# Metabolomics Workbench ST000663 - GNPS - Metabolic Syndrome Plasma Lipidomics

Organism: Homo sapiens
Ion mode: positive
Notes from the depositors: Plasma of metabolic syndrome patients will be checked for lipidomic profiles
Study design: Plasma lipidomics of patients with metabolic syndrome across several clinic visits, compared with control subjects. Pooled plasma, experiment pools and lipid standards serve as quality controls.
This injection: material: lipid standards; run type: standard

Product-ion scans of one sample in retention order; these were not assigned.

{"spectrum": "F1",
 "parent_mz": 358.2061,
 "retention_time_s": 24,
 "mz": [87.0459, 89.0606, 98.9775, 131.0683, 133.0827, 173.0906, 174.0871, 175.0958, 191.1037, 195.1248, 196.9105, 205.0766, 214.9536, 219.1229, 229.0353, 256.9657, 263.1444, 274.9733, 305.1531, 323.0808, 323.1243, 323.1481, 323.1664, 341.0919, 341.1435, 341.1834, 341.2083, 341.2269],
 "y": [4, 6, 3, 4, 3, 9, 2, 13, 8, 10, 9, 6, 4, 13, 6, 22, 2, 2, 4, 4, 7, 3, 13, 100, 3, 21, 10, 5]}

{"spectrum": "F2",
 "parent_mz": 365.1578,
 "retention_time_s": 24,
 "mz": [144.9261, 214.9536, 215.1078, 259.0316, 288.0818, 304.9768, 330.2472, 347.1548, 365.1572],
 "y": [2, 2, 3, 3, 4, 3, 1, 7, 100]}

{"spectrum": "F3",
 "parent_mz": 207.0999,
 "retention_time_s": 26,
 "mz": [70.0317, 106.0689, 115.0556, 116.0554, 117.0656, 118.0795, 128.0606, 130.0667, 131.0730, 132.0589, 134.0556, 144.0858, 146.0760, 147.0838, 149.0804, 149.0948, 161.0981, 165.0948, 173.0699, 173.0847, 174.0730, 177.0763, 189.0906, 189.1110, 190.0899, 191.0893, 192.0979, 207.0985],
 "y": [5, 12, 13, 6, 16, 21, 10, 13, 7, 7, 17, 7, 11, 61, 26, 4, 7, 4, 4, 12, 8, 8, 34, 76, 74, 100, 68, 70]}

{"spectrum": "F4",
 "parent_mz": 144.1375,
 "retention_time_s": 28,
 "mz": [55.0548, 55.0646, 62.0598, 83.0860, 144.1366],
 "y": [18, 9, 16, 17, 100]}

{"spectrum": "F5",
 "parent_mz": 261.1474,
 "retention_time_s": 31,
 "mz": [59.0661, 73.0667, 98.9762, 99.9787, 116.9865, 140.0059, 141.0034, 141.0446, 147.0424, 158.9989, 159.0254, 160.0031, 177.0030, 200.0533, 201.0586, 201.1267, 243.1392, 261.1499],
 "y": [5, 2, 100, 22, 4, 19, 23, 21, 16, 15, 29, 25, 12, 3, 3, 10, 29, 12]}

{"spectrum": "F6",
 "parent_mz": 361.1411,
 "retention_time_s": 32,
 "mz": [98.9771, 136.9303, 145.0640, 163.0717, 164.0772, 216.9511, 219.2051, 239.0217, 240.9878, 241.1067, 257.0030, 258.9969, 259.2819, 275.0123, 301.0415, 301.1285, 319.1259, 344.0992, 344.1483],
 "y": [20, 3, 10, 9, 39, 18, 4, 15, 100, 11, 12, 78, 4, 12, 13, 9, 18, 14, 14]}

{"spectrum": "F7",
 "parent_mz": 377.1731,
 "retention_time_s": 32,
 "mz": [98.9760, 197.0841, 214.9502, 215.0905, 232.9667, 256.9641, 257.1105, 274.9765, 292.9812, 316.9899, 317.0250, 335.0133, 359.1682, 360.1719, 360.2241, 377.1676],
 "y": [6, 3, 5, 2, 2, 100, 1, 32, 2, 4, 5, 2, 2, 2, 1, 7]}

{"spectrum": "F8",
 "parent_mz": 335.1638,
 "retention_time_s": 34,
 "mz": [59.0622, 98.9756, 117.0720, 147.0425, 147.0795, 149.0197, 188.8844, 191.1030, 195.1147, 199.1172, 203.0718, 216.9490, 240.1106, 256.9655, 257.1309, 258.1344, 272.9484, 274.9720, 275.1527, 282.0554, 293.1732, 300.0646, 316.9136, 316.9867, 317.0179, 317.1552, 317.1661, 317.1836],
 "y": [4, 14, 7, 18, 9, 21, 4, 6, 8, 4, 13, 11, 7, 100, 5, 10, 10, 44, 8, 41, 5, 8, 11, 19, 8, 5, 8, 20]}

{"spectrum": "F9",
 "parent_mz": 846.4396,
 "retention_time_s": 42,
 "mz": [119.0865, 135.0832, 281.1381, 415.2133, 432.2352],
 "y": [13, 4, 6, 100, 63]}

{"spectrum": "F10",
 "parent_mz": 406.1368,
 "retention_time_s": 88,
 "mz": [73.0490, 133.0124, 149.0442, 162.9726, 167.0557, 190.9983, 207.0318, 207.0623, 209.0099, 223.0634, 225.0430, 248.9927, 265.0237, 266.9971, 281.0502, 281.0804, 297.0823, 299.0602, 355.0708, 371.0961, 371.1128, 389.1102, 406.1413],
 "y": [1, 3, 26, 1, 9, 2, 61, 1, 13, 100, 32, 7, 7, 6, 65, 3, 54, 17, 7, 11, 2, 45, 8]}

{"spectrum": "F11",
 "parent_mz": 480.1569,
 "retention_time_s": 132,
 "mz": [73.0476, 149.0445, 167.0550, 191.0002, 207.0322, 209.0112, 223.0634, 225.0418, 227.0259, 241.0774, 248.9859, 265.0184, 266.9999, 268.9807, 281.0509, 285.0090, 297.0820, 299.0619, 341.0194, 355.0694, 359.0256, 371.1028, 429.0901, 445.1199, 463.1310, 480.1569],
 "y": [2, 12, 7, 2, 32, 4, 85, 16, 1, 3, 2, 7, 12, 2, 100, 4, 58, 22, 5, 32, 1, 41, 5, 15, 48, 11]}

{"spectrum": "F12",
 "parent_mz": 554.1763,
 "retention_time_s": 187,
 "mz": [73.0480, 207.0315, 223.0632, 225.0424, 266.9985, 268.9766, 281.0507, 285.0085, 297.0818, 299.0619, 341.0172, 355.0699, 371.1007, 429.0922, 445.1200, 503.1028, 519.1387, 537.1500, 554.1752],
 "y": [2, 6, 23, 3, 15, 2, 18, 4, 5, 4, 3, 68, 100, 2, 3, 1, 5, 8, 20]}

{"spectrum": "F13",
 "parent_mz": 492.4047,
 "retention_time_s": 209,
 "mz": [60.0825, 100.1118, 102.1282, 175.1114, 251.0465, 269.1573, 307.1089, 325.2179, 363.1707, 411.0932, 419.2335, 475.2960, 492.4030],
 "y": [2, 2, 100, 1, 15, 2, 19, 3, 47, 2, 32, 53, 28]}

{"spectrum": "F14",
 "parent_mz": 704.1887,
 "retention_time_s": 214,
 "mz": [184.0930, 223.0618, 223.0771, 225.0403, 267.0023, 281.0501, 285.0051, 297.0728, 297.0933, 299.0614, 341.0169, 355.0706, 371.1013, 373.0754, 417.8353, 429.0713, 429.0891, 445.1267, 447.1013, 477.8658, 521.1268, 581.8299, 581.9576, 669.1352, 669.1544, 687.1517, 687.1772, 704.1974],
 "y": [4, 20, 4, 7, 10, 31, 6, 8, 5, 13, 20, 100, 46, 22, 6, 5, 27, 13, 11, 2, 7, 14, 7, 4, 17, 16, 8, 32]}

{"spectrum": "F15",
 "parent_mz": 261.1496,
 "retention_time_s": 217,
 "mz": [54.9897, 71.9525, 98.9753, 99.9782, 116.9885, 140.0009, 141.0045, 158.0082, 158.9964, 159.0326, 159.9972, 160.0333, 177.0091, 178.0113, 201.0291, 201.0634, 261.1469],
 "y": [3, 1, 100, 29, 4, 16, 6, 3, 23, 29, 19, 12, 5, 2, 7, 8, 10]}

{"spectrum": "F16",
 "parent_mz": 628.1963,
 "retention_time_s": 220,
 "mz": [207.0306, 223.0631, 266.9966, 281.0494, 285.0067, 297.0841, 299.0670, 341.0179, 355.0687, 371.1005, 429.0962, 445.1215, 593.1522, 628.1995],
 "y": [4, 25, 12, 17, 4, 4, 2, 20, 82, 100, 8, 20, 9, 64]}

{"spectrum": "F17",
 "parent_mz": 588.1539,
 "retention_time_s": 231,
 "mz": [73.0486, 135.0630, 197.0763, 326.9688, 344.9815, 403.0309, 415.0380, 465.0518, 477.0533, 481.0837, 493.0599, 493.0891, 553.1166, 553.1379, 571.1247, 571.1405, 588.1575],
 "y": [2, 29, 3, 44, 4, 11, 49, 14, 100, 2, 3, 27, 23, 8, 10, 7, 27]}

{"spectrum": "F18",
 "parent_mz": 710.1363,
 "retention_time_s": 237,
 "mz": [75.0275, 83.0867, 100.1152, 135.0618, 197.0755, 439.8920, 463.0107, 481.0094, 483.8690, 499.8922, 501.0944, 525.0213, 536.9679, 537.0198, 543.8125, 555.0179, 587.8414, 599.0440, 615.0560, 647.8914, 648.2722, 650.1061, 650.1251, 665.8465, 675.0992, 691.8595, 693.0926, 710.1466],
 "y": [3, 3, 9, 29, 11, 4, 3, 3, 4, 8, 4, 18, 13, 100, 10, 8, 3, 22, 16, 2, 5, 5, 5, 2, 21, 4, 6, 48]}

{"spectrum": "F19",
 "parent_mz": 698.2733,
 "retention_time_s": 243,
 "mz": [88.1127, 88.9932, 467.8341, 530.1421, 592.0952, 595.8806, 698.2740],
 "y": [81, 4, 14, 20, 16, 11, 100]}

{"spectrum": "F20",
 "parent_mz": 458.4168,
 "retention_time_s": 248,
 "mz": [71.0875, 88.1138, 155.0351, 156.0436, 173.0414, 174.0419, 205.9650, 249.9509, 275.9374, 285.1727, 286.1715, 286.1822, 303.1773, 304.1925, 315.1861, 324.2465, 337.9709, 338.2149, 353.9765, 380.0350, 397.2810, 397.2941, 398.0050, 398.2924, 415.3050, 416.3087, 441.2779, 441.3293],
 "y": [3, 16, 7, 9, 25, 17, 2, 5, 4, 5, 10, 3, 11, 3, 8, 3, 1, 4, 6, 1, 5, 15, 5, 100, 2, 39, 3, 24]}

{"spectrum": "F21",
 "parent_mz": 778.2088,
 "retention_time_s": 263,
 "mz": [73.0491, 149.0412, 207.0315, 223.0616, 266.9973, 281.0517, 285.0132, 297.0840, 299.0622, 341.0182, 355.0693, 371.0999, 373.0796, 389.1169, 415.0360, 429.0863, 445.1144, 447.0985, 503.1105, 521.1044, 743.1813, 778.2112],
 "y": [1, 1, 2, 21, 4, 18, 1, 9, 8, 10, 67, 54, 6, 4, 3, 26, 13, 6, 3, 3, 2, 100]}

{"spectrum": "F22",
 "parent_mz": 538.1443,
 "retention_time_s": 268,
 "mz": [191.0003, 207.0327, 209.0135, 223.0628, 225.0421, 281.0502, 297.0841, 299.0613, 415.0372, 503.1068, 521.1175, 538.1465],
 "y": [2, 28, 3, 100, 16, 66, 7, 31, 2, 7, 34, 26]}

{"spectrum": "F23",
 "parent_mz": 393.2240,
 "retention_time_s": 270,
 "mz": [57.0718, 71.0873, 72.0888, 113.1305, 114.1380, 121.0284, 149.0231, 150.0275, 151.0279, 151.8363, 167.0369, 168.0369, 169.0358, 169.0556, 200.9919, 234.8900, 272.9444, 280.1644, 281.1650, 314.8972, 374.7879, 375.1446],
 "y": [3, 4, 2, 3, 5, 3, 100, 59, 41, 2, 10, 13, 7, 4, 2, 2, 4, 6, 15, 1, 2, 3]}

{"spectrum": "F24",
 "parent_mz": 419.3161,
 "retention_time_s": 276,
 "mz": [57.0721, 127.1504, 149.0224, 150.8960, 172.9389, 187.9212, 192.8786, 192.9404, 194.9018, 210.9513, 234.8927, 234.9264, 252.9454, 256.9995, 271.9687, 272.9145, 274.9666, 275.1609, 298.8758, 298.9380, 298.9600, 298.9734, 320.9917, 358.9474, 358.9888, 363.1819, 402.3232, 419.3209],
 "y": [9, 18, 75, 39, 12, 15, 18, 13, 10, 22, 17, 11, 26, 15, 9, 9, 12, 12, 9, 16, 16, 9, 13, 10, 14, 10, 15, 100]}

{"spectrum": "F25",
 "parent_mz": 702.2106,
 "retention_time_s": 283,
 "mz": [149.0426, 207.0280, 221.0816, 223.0653, 266.9993, 268.9796, 281.0497, 285.0098, 297.0811, 299.0627, 315.0945, 341.0182, 355.0707, 359.0277, 371.1012, 415.0407, 429.0877, 445.1203, 455.8387, 463.1299, 519.1457, 535.8210, 537.8909, 641.8643, 651.1437, 667.1760, 685.1837, 702.2102],
 "y": [2, 2, 3, 14, 9, 2, 17, 3, 12, 4, 3, 28, 67, 5, 71, 2, 48, 46, 2, 3, 4, 3, 3, 3, 3, 13, 4, 100]}

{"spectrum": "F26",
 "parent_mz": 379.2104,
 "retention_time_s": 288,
 "mz": [91.0562, 145.9070, 149.0248, 172.9428, 196.9436, 214.9563, 232.9673, 235.9519, 256.8764, 256.9647, 256.9997, 257.9735, 258.9390, 258.9628, 274.8872, 274.9124, 275.0105, 276.9513, 276.9701, 290.9363],
 "y": [2, 3, 16, 30, 9, 100, 26, 10, 4, 40, 14, 7, 4, 22, 15, 11, 17, 11, 11, 11]}

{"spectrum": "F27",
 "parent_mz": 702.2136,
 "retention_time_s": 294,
 "mz": [73.0484, 147.0656, 149.0451, 207.0321, 221.0845, 223.0633, 225.0430, 266.9985, 268.9777, 281.0513, 285.0096, 297.0827, 299.0614, 315.0923, 341.0181, 355.0699, 359.0284, 371.1010, 415.0377, 429.0883, 445.1197, 463.1306, 503.1071, 519.1377, 651.1439, 667.1744, 685.1862, 702.2123],
 "y": [2, 1, 2, 3, 1, 16, 2, 10, 2, 18, 3, 11, 4, 3, 28, 74, 6, 70, 1, 49, 49, 2, 2, 4, 3, 14, 2, 100]}

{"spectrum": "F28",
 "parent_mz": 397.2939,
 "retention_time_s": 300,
 "mz": [101.0568, 121.0640, 149.0223, 150.0302, 155.0335, 173.0408, 190.9417, 216.9486, 230.9587, 232.9493, 256.9702, 274.9771, 285.1664, 285.1770, 323.2321, 338.9655, 380.2071, 380.2291, 380.3087, 397.2910],
 "y": [13, 4, 52, 20, 13, 58, 14, 28, 10, 19, 49, 5, 21, 17, 18, 18, 13, 32, 24, 100]}

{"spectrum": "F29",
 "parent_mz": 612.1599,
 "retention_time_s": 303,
 "mz": [207.0298, 223.0616, 266.9980, 281.0507, 297.0829, 299.0596, 355.0705, 371.0982, 373.0821, 595.1425, 612.1669],
 "y": [1, 26, 8, 75, 30, 20, 88, 28, 4, 4, 100]}

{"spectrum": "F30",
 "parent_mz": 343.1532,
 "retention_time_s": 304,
 "mz": [59.0655, 88.1113, 105.0335, 138.9658, 163.0746, 180.9765, 212.9396, 220.9554, 222.8897, 222.9698, 229.9410, 236.9772, 237.0337, 240.2313, 240.9883, 241.0201, 241.0563, 241.9902, 280.9300, 282.9804, 283.0155, 283.0642, 298.9820, 317.0015, 324.9166, 325.2397, 325.9936, 326.2982],
 "y": [8, 7, 22, 5, 60, 6, 8, 6, 6, 6, 4, 4, 9, 100, 7, 16, 7, 9, 17, 43, 7, 5, 13, 5, 8, 8, 8, 20]}

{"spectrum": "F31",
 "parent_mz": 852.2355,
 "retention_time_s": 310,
 "mz": [223.0636, 225.0536, 267.0016, 281.0539, 285.0141, 297.0809, 297.1022, 299.0601, 326.9639, 341.0175, 355.0382, 355.0695, 359.0263, 371.0958, 371.1114, 373.0782, 375.7456, 429.0859, 445.1185, 447.1074, 503.0894, 521.1057, 643.9327, 719.9637, 852.2333],
 "y": [12, 1, 1, 10, 2, 10, 2, 5, 1, 5, 1, 44, 3, 14, 14, 2, 1, 28, 30, 14, 3, 3, 1, 2, 100]}

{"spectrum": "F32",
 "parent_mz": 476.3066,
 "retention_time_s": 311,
 "mz": [133.0866, 177.1101, 243.9407, 267.9396, 293.8693, 311.8634, 327.9469, 331.0621, 353.9535, 459.2754, 459.2981, 476.3083],
 "y": [7, 19, 3, 3, 7, 9, 8, 4, 8, 57, 7, 100]}

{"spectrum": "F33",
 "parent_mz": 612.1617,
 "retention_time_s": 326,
 "mz": [207.0307, 223.0634, 225.0419, 265.0212, 266.9971, 268.9795, 281.0511, 285.0121, 297.0829, 299.0610, 355.0693, 371.1023, 373.0819, 595.1395, 612.1613],
 "y": [12, 30, 6, 3, 6, 1, 83, 2, 58, 31, 100, 6, 10, 28, 98]}

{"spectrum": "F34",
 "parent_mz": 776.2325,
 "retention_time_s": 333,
 "mz": [73.0484, 147.0646, 149.0447, 207.0309, 221.0831, 223.0630, 225.0417, 266.9984, 268.9785, 281.0505, 285.0087, 297.0809, 299.0619, 326.9647, 341.0174, 355.0692, 359.0274, 371.1008, 389.1108, 415.0357, 429.0881, 445.1186, 503.1053, 519.1370, 725.1642, 741.1917, 773.7377, 776.2293],
 "y": [1, 1, 2, 1, 1, 8, 1, 6, 1, 19, 2, 9, 4, 1, 17, 52, 4, 55, 4, 4, 28, 31, 21, 7, 2, 21, 1, 100]}

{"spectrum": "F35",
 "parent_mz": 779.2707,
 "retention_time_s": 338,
 "mz": [223.0635, 281.0502, 282.0517, 283.0478, 299.0772, 341.0187, 342.0203, 343.0151, 355.0701, 356.0725, 357.0687, 358.0679, 371.1019, 372.1013, 373.0996, 374.1031, 429.0870, 430.0905, 431.0911, 432.0906, 445.1225, 446.1201, 447.1183, 448.1180, 504.1084, 505.1022, 506.1060, 744.1921],
 "y": [13, 25, 19, 17, 14, 20, 18, 24, 48, 70, 60, 46, 53, 68, 60, 46, 16, 37, 38, 43, 18, 34, 46, 48, 13, 21, 28, 100]}

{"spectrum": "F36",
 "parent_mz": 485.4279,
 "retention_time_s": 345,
 "mz": [59.0623, 170.9674, 172.9413, 172.9803, 190.9893, 214.9936, 215.0286, 216.9690, 233.0015, 233.0364, 258.9121, 258.9786, 275.0088, 277.0294, 321.0212, 337.0247, 339.0045, 365.0025, 369.1855, 380.9794, 382.9958, 383.0165, 412.2692, 412.2821, 425.0266, 425.0582, 425.3177, 485.4298],
 "y": [40, 14, 19, 49, 14, 23, 17, 44, 24, 36, 8, 8, 9, 32, 19, 7, 7, 30, 7, 8, 15, 13, 11, 8, 11, 13, 11, 100]}

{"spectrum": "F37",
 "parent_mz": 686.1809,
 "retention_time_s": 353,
 "mz": [73.0492, 207.0306, 223.0632, 266.9966, 281.0528, 285.0075, 297.0851, 299.0624, 341.0159, 355.0699, 359.0270, 371.1008, 373.0790, 429.0888, 445.1222, 447.0977, 563.9245, 686.1837],
 "y": [1, 1, 7, 9, 10, 3, 6, 3, 5, 73, 1, 55, 1, 12, 6, 1, 2, 100]}

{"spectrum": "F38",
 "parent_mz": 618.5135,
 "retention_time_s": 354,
 "mz": [88.1137, 88.1249, 149.0237, 618.5060],
 "y": [47, 34, 5, 100]}

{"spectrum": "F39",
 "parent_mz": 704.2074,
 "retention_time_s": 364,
 "mz": [207.0321, 223.0615, 225.0528, 267.0006, 281.0513, 297.0843, 341.0190, 343.0276, 355.0706, 356.0698, 357.0579, 357.0764, 359.0280, 371.1021, 372.1000, 373.0978, 429.0909, 431.0948, 445.1230, 537.8768, 704.2097],
 "y": [3, 9, 3, 8, 11, 4, 13, 2, 49, 2, 2, 2, 1, 48, 3, 2, 17, 1, 23, 2, 100]}

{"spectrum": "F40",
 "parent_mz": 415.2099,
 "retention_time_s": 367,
 "mz": [89.1184, 135.1205, 186.9738, 214.9480, 232.9232, 232.9889, 234.8950, 248.9557, 250.9668, 252.9061, 256.9633, 257.0052, 266.9104, 294.8284, 294.9193, 301.1419, 303.0810, 303.1056, 303.1416, 310.8912, 310.9160, 312.9276, 336.8356, 354.9550, 415.2085],
 "y": [3, 1, 3, 9, 5, 1, 1, 1, 3, 1, 2, 3, 2, 4, 7, 1, 5, 2, 5, 1, 3, 3, 3, 4, 100]}

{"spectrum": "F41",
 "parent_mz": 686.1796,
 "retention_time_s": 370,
 "mz": [73.0481, 207.0323, 223.0633, 225.0424, 266.9988, 268.9777, 281.0503, 285.0111, 297.0823, 299.0617, 341.0154, 355.0693, 371.1011, 373.0808, 429.0886, 447.0995, 669.1566, 683.9781, 686.1816],
 "y": [1, 4, 16, 3, 9, 2, 27, 3, 14, 7, 5, 100, 67, 7, 16, 3, 6, 1, 90]}

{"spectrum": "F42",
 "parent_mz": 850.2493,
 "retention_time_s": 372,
 "mz": [147.0657, 149.0445, 207.0322, 221.0846, 223.0634, 225.0430, 266.9988, 268.9773, 281.0500, 285.0101, 297.0826, 299.0616, 341.0174, 355.0698, 359.0285, 371.1011, 389.1109, 415.0373, 429.0881, 445.1188, 463.1313, 503.1058, 519.1381, 577.1263, 593.1595, 799.1873, 815.2114, 850.2501],
 "y": [1, 1, 1, 2, 4, 1, 4, 1, 10, 2, 4, 3, 12, 50, 3, 35, 1, 2, 19, 23, 1, 6, 4, 3, 1, 1, 18, 100]}

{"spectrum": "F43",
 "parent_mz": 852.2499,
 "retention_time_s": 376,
 "mz": [223.0636, 266.9996, 281.0511, 282.0513, 283.0477, 297.0826, 299.0706, 341.0185, 342.0180, 343.0158, 355.0698, 356.0713, 357.0677, 371.1017, 372.1022, 373.0995, 429.0892, 430.0893, 431.0870, 445.1193, 446.1220, 447.1185, 503.1086, 505.1054, 521.1381, 579.1243, 817.2130, 852.2495],
 "y": [2, 2, 5, 2, 2, 2, 2, 5, 2, 3, 20, 11, 15, 14, 8, 11, 6, 4, 7, 7, 5, 9, 2, 3, 2, 2, 15, 100]}

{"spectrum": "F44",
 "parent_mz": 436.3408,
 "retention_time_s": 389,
 "mz": [57.0690, 95.0866, 149.0235, 167.0355, 169.9103, 256.9664, 268.9698, 271.9302, 279.1527, 279.1704, 315.9619, 375.9959, 376.1314, 391.2881, 391.3055, 394.0351, 401.3061, 419.3150, 436.3367],
 "y": [1, 3, 87, 12, 4, 10, 8, 13, 5, 8, 11, 3, 6, 34, 6, 12, 3, 32, 100]}

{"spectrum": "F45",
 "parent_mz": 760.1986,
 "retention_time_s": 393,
 "mz": [147.0657, 223.0629, 225.0369, 266.9981, 267.0096, 281.0502, 297.0815, 299.0560, 299.0723, 341.0233, 355.0712, 359.0275, 371.1007, 371.1317, 373.0815, 429.0877, 445.1181, 503.1185, 505.1131, 532.8827, 595.8334, 619.9429, 635.8889, 639.8311, 672.2139, 697.7774, 757.7922, 760.2009],
 "y": [2, 4, 3, 4, 2, 8, 4, 3, 1, 8, 42, 4, 39, 1, 1, 16, 14, 3, 3, 1, 1, 1, 1, 2, 1, 1, 1, 100]}

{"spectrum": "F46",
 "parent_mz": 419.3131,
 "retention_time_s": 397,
 "mz": [71.0875, 127.1485, 149.0246, 150.8926, 172.9420, 192.9460, 236.9299, 252.9145, 256.8734, 265.9894, 270.9438, 275.1585, 289.9146, 296.9989, 298.9704, 314.9813, 316.9606, 317.9728, 402.3580],
 "y": [15, 16, 100, 13, 5, 40, 28, 29, 23, 12, 6, 12, 19, 19, 25, 19, 6, 13, 15]}

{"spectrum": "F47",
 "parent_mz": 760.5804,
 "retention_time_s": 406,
 "mz": [73.0468, 147.0652, 184.0725, 207.0341, 209.0099, 223.0644, 225.0414, 250.9683, 265.0191, 266.9991, 268.9787, 281.0506, 285.0099, 297.0831, 299.0623, 341.0177, 355.0689, 359.0318, 371.1003, 373.0820, 429.0893, 445.1201, 447.0918, 503.0988, 757.7974, 760.5845],
 "y": [2, 1, 10, 3, 1, 13, 2, 1, 1, 16, 3, 21, 4, 5, 4, 29, 100, 3, 99, 3, 41, 41, 3, 2, 1, 57]}

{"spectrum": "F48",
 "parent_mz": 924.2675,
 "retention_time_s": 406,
 "mz": [147.0656, 207.0327, 221.0849, 223.0641, 266.9999, 281.0519, 285.0099, 295.1025, 297.0828, 299.0623, 341.0189, 355.0708, 359.0284, 371.1019, 415.0381, 429.0894, 445.1208, 463.1321, 503.1076, 519.1387, 577.1279, 593.1587, 651.1443, 667.1754, 873.2002, 889.2304, 921.2935, 924.2701],
 "y": [1, 1, 2, 3, 3, 8, 1, 1, 3, 2, 11, 39, 2, 36, 2, 31, 23, 1, 5, 5, 1, 1, 2, 1, 1, 19, 1, 100]}

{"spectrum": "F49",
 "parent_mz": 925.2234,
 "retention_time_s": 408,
 "mz": [221.0846, 223.0636, 266.9980, 267.9993, 281.0506, 282.0513, 297.0812, 298.0821, 299.0623, 341.0178, 342.0190, 355.0700, 356.0708, 359.0291, 371.0999, 372.1017, 415.0325, 429.0878, 430.0893, 445.1195, 446.1201, 503.1088, 504.1070, 519.1368, 520.1412, 578.1266, 652.1433, 890.2324],
 "y": [4, 8, 9, 4, 20, 10, 8, 4, 5, 31, 18, 100, 65, 6, 87, 58, 4, 70, 58, 45, 42, 8, 10, 7, 9, 4, 5, 69]}

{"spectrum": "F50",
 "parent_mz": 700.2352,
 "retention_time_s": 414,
 "mz": [209.0116, 223.0643, 267.0037, 268.9796, 281.0486, 285.0084, 297.0856, 297.0992, 299.0612, 313.1162, 313.2836, 341.0176, 355.0701, 371.1019, 429.0616, 429.0870, 445.1168, 489.9249, 503.1036, 503.1188, 514.1260, 517.8303, 519.1350, 579.1833, 580.1636, 614.1658, 637.9266, 700.2307],
 "y": [2, 10, 12, 2, 17, 5, 8, 6, 8, 3, 2, 26, 65, 78, 2, 21, 33, 2, 4, 3, 2, 2, 3, 2, 2, 2, 2, 100]}

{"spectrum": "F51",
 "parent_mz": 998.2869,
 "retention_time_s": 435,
 "mz": [221.0841, 223.0633, 266.9982, 281.0505, 285.0085, 295.1012, 297.0819, 299.0611, 341.0172, 355.0696, 359.0271, 371.1004, 415.0365, 429.0874, 445.1189, 503.1064, 519.1370, 577.1227, 593.1574, 651.1412, 725.1613, 741.1924, 947.2208, 963.2479, 995.0608, 998.2866],
 "y": [1, 2, 2, 6, 1, 1, 2, 2, 7, 25, 1, 27, 2, 20, 18, 10, 3, 1, 1, 1, 1, 1, 1, 15, 1, 100]}
